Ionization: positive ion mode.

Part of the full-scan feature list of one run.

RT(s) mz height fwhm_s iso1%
219 788.680 7.4e3 2 154
219 788.931 1.3e4 2 60
219 273.955 4.4e3 18 -
219 921.901 4.8e3 2 -
220 255.942 1.2e4 3 -
220 917.089 4.6e3 3 -
221 884.882 3.4e4 2 -
221 884.479 3.3e4 2 18
221 737.236 3.2e4 2 106
221 885.083 2.2e4 3 -
221 737.069 1.5e4 2 41
221 885.282 1.3e4 2 -
221 884.278 1.2e4 2 -
221 743.729 9.4e3 2 -
221 743.560 7.1e3 3 112
221 892.465 6.8e3 3 -
221 744.060 5.6e3 3 -
221 892.068 5.6e3 2 -
221 741.064 4.6e3 2 72
221 892.264 6.9e3 3 -
221 892.670 4.5e3 2 -
222 272.933 8.7e3 38 -
222 177.954 5.9e3 21 -
222 726.897 5.0e3 2 -
222 726.640 4.9e3 3 63
222 184.002 1.4e4 243 -
223 814.837 8.8e3 3 -
224 814.636 7.9e3 2 19
224 815.040 7.0e3 3 -
224 815.245 4.9e3 3 -
225 337.226 8.7e3 2 30
225 891.037 5.7e3 2 -
225 890.841 4.6e3 2 -
225 231.907 7.2e3 17 -
225 891.248 5.7e3 2 -
225 742.699 4.8e3 2 -
225 326.085 4.6e3 2 -
225 742.534 4.4e3 3 101
226 837.452 9.6e3 2 -
226 837.254 9.1e3 2 -
226 837.655 8.1e3 2 -
226 837.856 5.8e3 3 -
226 907.687 4.3e3 2 -
226 756.748 6.1e3 2 -
226 907.902 6.1e3 3 -
226 946.312 4.8e3 3 -
226 773.166 1.3e4 2 57
226 918.695 1.2e4 3 -
226 853.459 9.9e3 2 -
226 946.502 8.7e3 2 -
226 765.408 8.5e3 3 144
226 853.661 8.0e3 2 -
226 772.914 7.7e3 2 144
226 946.700 7.7e3 2 -
226 853.259 7.4e3 2 -
226 788.922 7.2e3 2 52
226 892.997 6.6e3 2 78
226 653.074 6.5e3 3 -
226 926.280 5.4e3 3 -
226 788.757 5.4e3 2 115
226 933.766 5.1e3 3 -
226 946.902 5.0e3 2 -
226 853.861 4.8e3 2 -
227 768.240 3.2e4 3 -
227 768.070 2.5e4 2 109
227 921.686 2.5e4 3 -
227 921.886 2.3e4 3 -
227 768.575 2.0e4 2 -
227 921.481 1.8e4 3 -
227 922.085 1.6e4 2 -
227 658.777 1.2e4 2 -
227 918.685 1.1e4 2 -
227 765.577 1.1e4 3 72
227 658.494 9.3e3 2 -
227 922.284 9.3e3 3 -
227 918.890 8.7e3 2 -
227 653.216 8.5e3 2 -
227 653.358 8.0e3 3 -
227 918.288 7.4e3 3 -
227 893.244 7.3e3 3 -
227 658.919 7.2e3 3 -
227 747.408 6.7e3 3 -
227 774.556 6.3e3 3 78
227 929.480 6.2e3 3 -
227 946.296 5.9e3 2 -
227 921.286 5.8e3 3 -
227 653.505 5.5e3 2 -
227 934.006 5.4e3 3 -
227 926.071 5.1e3 3 -
227 658.349 5.1e3 2 -
227 789.252 5.0e3 2 -
227 747.612 5.0e3 3 -
227 922.497 4.8e3 2 -
227 780.550 4.8e3 18 51
227 929.074 4.7e3 2 -
227 918.485 9.6e3 3 -
227 767.900 9.1e3 3 73
227 929.468 6.8e3 3 -
227 929.270 5.2e3 3 -
227 774.399 4.5e3 3 131
228 385.147 2.0e4 2 15
228 664.936 7.9e3 2 -
228 665.136 6.7e3 2 -
228 759.577 4.8e3 3 -
228 554.450 4.4e3 2 -
228 554.283 5.4e3 2 -
228 665.337 4.4e3 3 -
229 204.174 5.5e3 2 -
229 126.990 5.2e3 26 -
229 710.036 4.9e3 2 -
229 709.868 4.4e3 3 67
230 844.250 2.4e4 3 -
230 844.453 2.1e4 2 -
230 844.053 2.1e4 2 17
230 844.654 1.3e4 3 -
230 843.850 8.8e3 2 78
230 851.840 5.8e3 3 -
230 732.553 4.3e3 18 48
230 844.256 2.4e4 3 -
230 255.945 1.3e4 8 -
230 892.994 4.5e3 3 -
230 807.840 4.8e3 3 -
231 807.644 4.8e3 3 -
232 866.872 1.6e4 2 -
232 867.070 1.2e4 3 -
232 866.670 1.1e4 2 -
232 867.271 7.8e3 2 -
232 218.151 5.7e3 40 -
232 866.467 5.2e3 3 88
232 758.568 1.4e4 23 -
232 257.979 4.6e3 5 -
235 760.579 7.4e3 19 -
235 398.762 6.1e3 23 -
236 784.581 6.2e3 14 -
236 759.570 6.2e3 13 -
236 126.990 4.9e3 10 -
236 290.945 4.5e3 131 -
236 272.936 8.2e3 3 -
237 786.596 4.7e3 22 -
238 255.942 1.1e4 3 -
239 710.612 5.7e3 2 64
240 255.945 1.1e4 22 -
240 714.713 4.9e3 2 -
241 188.919 1.3e4 1 -
241 318.878 1.2e4 2 -
241 273.955 5.9e3 12 -
242 126.994 4.5e3 4 -
243 231.907 6.5e3 5 -
243 586.369 5.8e3 2 -
243 595.172 5.3e3 2 -
243 594.174 4.7e3 2 -
243 236.999 6.0e3 12 -
243 595.372 4.9e3 2 -
244 603.976 7.9e3 2 -
244 604.177 5.3e3 2 -
244 602.985 4.9e3 2 -
244 603.183 4.5e3 2 -
244 374.211 7.3e3 2 30
244 611.787 6.8e3 2 -
244 603.775 5.6e3 2 -
244 462.267 1.8e4 3 27
244 612.779 8.2e3 3 -
244 612.981 6.5e3 2 -
244 480.278 5.6e3 3 -
244 611.992 5.5e3 3 -
244 538.276 4.9e3 3 38
244 613.577 4.5e3 2 -
245 554.245 1.8e4 3 26
245 621.585 9.0e3 2 -
245 620.594 8.7e3 2 -
245 621.788 6.9e3 3 -
245 620.795 6.5e3 2 -
245 629.598 5.9e3 2 -
245 620.390 5.5e3 2 -
245 622.777 5.5e3 2 -
245 760.587 5.1e3 8 -
245 630.390 9.3e3 2 -
245 629.399 8.2e3 2 -
245 630.194 6.2e3 2 -
245 621.388 5.3e3 2 -
245 782.240 4.5e3 2 55
245 631.579 4.4e3 2 -
245 639.397 7.2e3 2 61
245 638.996 6.6e3 2 -
245 638.403 6.5e3 2 -
245 630.586 6.4e3 3 -
245 638.005 5.5e3 2 -
245 535.664 5.3e3 2 -
245 629.197 5.2e3 2 -
245 126.989 4.6e3 5 -
245 639.596 4.5e3 2 -
246 639.196 1.1e4 2 -
246 638.205 8.2e3 2 -
246 648.995 5.6e3 2 -
246 640.189 5.0e3 2 -
246 536.498 4.4e3 2 -
246 804.509 4.4e3 2 -
246 646.815 4.3e3 1 -
246 647.011 8.3e3 2 -
246 648.201 8.2e3 2 -
246 647.211 7.8e3 2 -
246 550.518 6.8e3 2 -
246 647.800 5.8e3 2 -
246 543.011 5.7e3 2 -
246 544.000 4.8e3 2 -
246 543.832 4.7e3 2 -
246 758.573 4.7e3 3 -
246 648.793 4.7e3 1 -
246 805.736 4.6e3 2 -
246 648.403 4.5e3 2 -
246 656.806 1.0e4 2 61
246 657.007 7.4e3 2 -
246 656.607 6.4e3 2 -
246 550.176 6.1e3 2 -
246 558.506 6.0e3 2 -
246 658.001 5.3e3 2 -
246 655.614 5.1e3 2 -
246 549.524 5.1e3 2 -
246 815.258 4.9e3 3 -
247 665.813 8.0e3 3 -
247 655.812 6.8e3 3 -
247 664.821 6.6e3 2 -
247 551.169 6.3e3 2 -
247 557.521 5.7e3 2 123
247 666.804 5.6e3 2 -
247 550.345 5.5e3 2 -
247 826.517 4.8e3 2 -
247 666.012 4.7e3 2 -
247 664.420 4.6e3 2 -
247 827.257 4.5e3 3 -
247 665.610 9.5e3 2 55
247 674.416 8.8e3 2 -
247 674.615 8.0e3 2 -
247 673.427 7.6e3 2 -
247 673.629 7.4e3 2 -
247 664.620 7.0e3 2 -
247 564.849 6.8e3 2 144
247 674.213 6.1e3 2 -
247 564.192 5.8e3 2 73
247 674.818 4.6e3 2 -
247 837.526 4.6e3 1 -
247 565.355 4.6e3 2 -
247 837.271 4.5e3 2 -
247 298.040 4.3e3 7 -
247 565.023 9.6e3 2 -
247 572.520 8.7e3 2 41
247 683.221 8.4e3 2 65
247 572.197 8.2e3 2 -
247 682.229 7.6e3 2 -
247 683.421 6.8e3 2 -
247 682.430 6.2e3 2 -
247 571.697 6.2e3 2 62
247 675.407 6.1e3 2 -
247 565.676 5.9e3 2 103
247 557.028 5.6e3 2 -
247 683.019 5.6e3 2 -
247 684.411 5.3e3 2 -
247 566.181 5.0e3 3 -
247 848.282 4.9e3 2 -
248 572.357 1.0e4 2 61
248 573.187 9.9e3 1 -
248 296.117 9.7e3 3 -
248 571.534 7.7e3 3 51
248 580.035 7.6e3 2 -
248 692.227 7.3e3 2 63
248 691.037 5.7e3 2 -
248 860.527 4.9e3 2 -
248 692.428 4.8e3 2 -
248 569.514 4.5e3 2 -
248 849.517 4.3e3 2 -
248 579.693 1.1e4 3 -
248 579.867 9.7e3 1 -
248 580.519 9.3e3 2 -
248 700.833 7.4e3 2 -
248 692.026 7.3e3 2 61
248 579.040 6.8e3 2 -
248 586.210 6.5e3 3 74
248 700.047 6.2e3 2 -
248 580.356 6.1e3 2 144
248 701.033 5.9e3 2 70
248 691.236 5.5e3 1 -
248 691.830 5.4e3 2 -
248 699.846 5.3e3 2 -
248 587.366 5.0e3 2 137
248 576.039 4.8e3 3 -
248 584.190 4.6e3 2 -
248 593.709 7.9e3 2 -
248 587.863 7.4e3 2 85
248 578.873 5.7e3 2 -
248 586.043 5.5e3 2 93
248 700.242 4.3e3 1 -
248 594.372 1.2e4 2 67
248 255.942 1.0e4 3 -
248 595.195 1.0e4 2 41
248 587.042 9.2e3 3 -
248 594.204 8.1e3 2 132
248 593.547 7.9e3 2 46
248 595.361 7.1e3 2 -
248 299.112 6.6e3 2 -
248 709.633 6.1e3 2 -
248 709.838 5.9e3 2 -
248 586.865 5.9e3 2 169
248 709.439 5.4e3 1 -
248 710.636 5.4e3 2 -
248 718.642 5.4e3 3 -
248 708.846 4.8e3 2 -
249 601.713 1.1e4 3 57
249 601.877 1.0e4 2 -
249 718.445 8.4e3 2 -
249 602.703 8.1e3 2 -
249 602.538 7.8e3 2 50
249 717.448 5.7e3 2 -
249 726.257 4.9e3 2 -
249 717.655 4.9e3 2 -
249 600.713 4.8e3 2 159
249 726.453 4.6e3 2 -
249 601.220 4.6e3 2 -
249 727.447 4.6e3 2 -
249 601.705 1.2e4 3 -
249 609.055 9.7e3 3 39
249 616.381 9.5e3 2 58
249 609.379 6.9e3 2 95
249 615.723 6.0e3 2 59
249 610.208 5.3e3 2 -
249 608.057 5.3e3 2 115
249 609.705 5.2e3 2 119
249 623.889 8.2e3 2 -
249 617.212 7.0e3 2 -
249 608.877 6.8e3 2 143
249 616.218 6.8e3 2 117
249 615.564 6.3e3 2 56
249 608.220 5.9e3 2 104
249 988.587 5.6e3 2 -
250 623.727 9.3e3 2 60
250 623.065 7.4e3 2 -
250 624.547 5.9e3 2 -
250 623.229 4.8e3 2 -
250 624.381 4.3e3 1 159
250 630.232 6.3e3 2 -
250 631.881 5.1e3 2 -
250 639.224 4.5e3 2 -
250 630.892 4.4e3 2 155
250 630.574 4.4e3 2 -
250 231.907 6.7e3 5 -
250 375.234 6.1e3 3 -
250 638.397 5.8e3 2 73
251 645.904 4.6e3 2 -
251 645.730 4.8e3 2 48
252 213.146 4.7e3 3 -
253 471.184 1.8e4 2 21
253 239.966 7.4e3 13 -
253 261.107 6.9e3 2 -
253 357.137 5.0e3 4 -
253 266.170 4.7e3 2 -
254 226.178 6.2e3 2 -
256 231.907 6.7e3 7 -
256 472.133 5.5e3 2 -
257 481.142 3.7e4 3 18
257 479.142 3.3e4 3 19
257 438.164 1.5e4 2 -
257 470.134 5.8e3 2 -
257 439.162 5.8e3 3 -
257 290.073 9.7e3 5 -
257 202.216 1.2e4 2 -
258 292.073 4.6e3 3 -
259 262.110 6.8e3 2 -
259 353.227 4.3e3 3 -
261 262.236 1.3e4 2 16
261 177.949 4.8e3 5 -
261 199.181 1.9e4 2 12
261 231.904 6.4e3 4 -
263 430.295 3.7e4 2 25
263 252.636 2.5e4 3 25
263 504.262 1.8e4 2 -
263 488.294 1.3e4 2 32
263 337.249 4.3e3 2 -
263 177.952 5.7e3 47 -
265 246.151 7.1e3 4 -
266 210.183 4.5e3 3 -
268 236.999 6.3e3 26 -
269 538.249 5.3e3 4 -
269 464.281 7.9e3 4 26
269 82.014 7.0e3 260 -
271 188.920 1.5e4 1 -
271 280.099 1.0e4 2 -
271 100.112 6.8e3 2 -
271 77.038 6.0e3 2 -
271 255.942 1.3e4 3 -
271 272.933 8.9e3 29 -
272 261.110 5.3e3 6 -
272 181.122 4.5e3 3 -
272 758.567 4.5e3 94 -
273 272.936 8.2e3 5 -
273 126.990 5.3e3 11 -
274 557.220 7.7e3 3 29
274 374.207 4.3e3 2 -
274 160.986 8.5e3 76 -
274 126.994 5.0e3 5 -
275 464.286 5.2e3 3 29
276 287.173 7.9e3 3 19
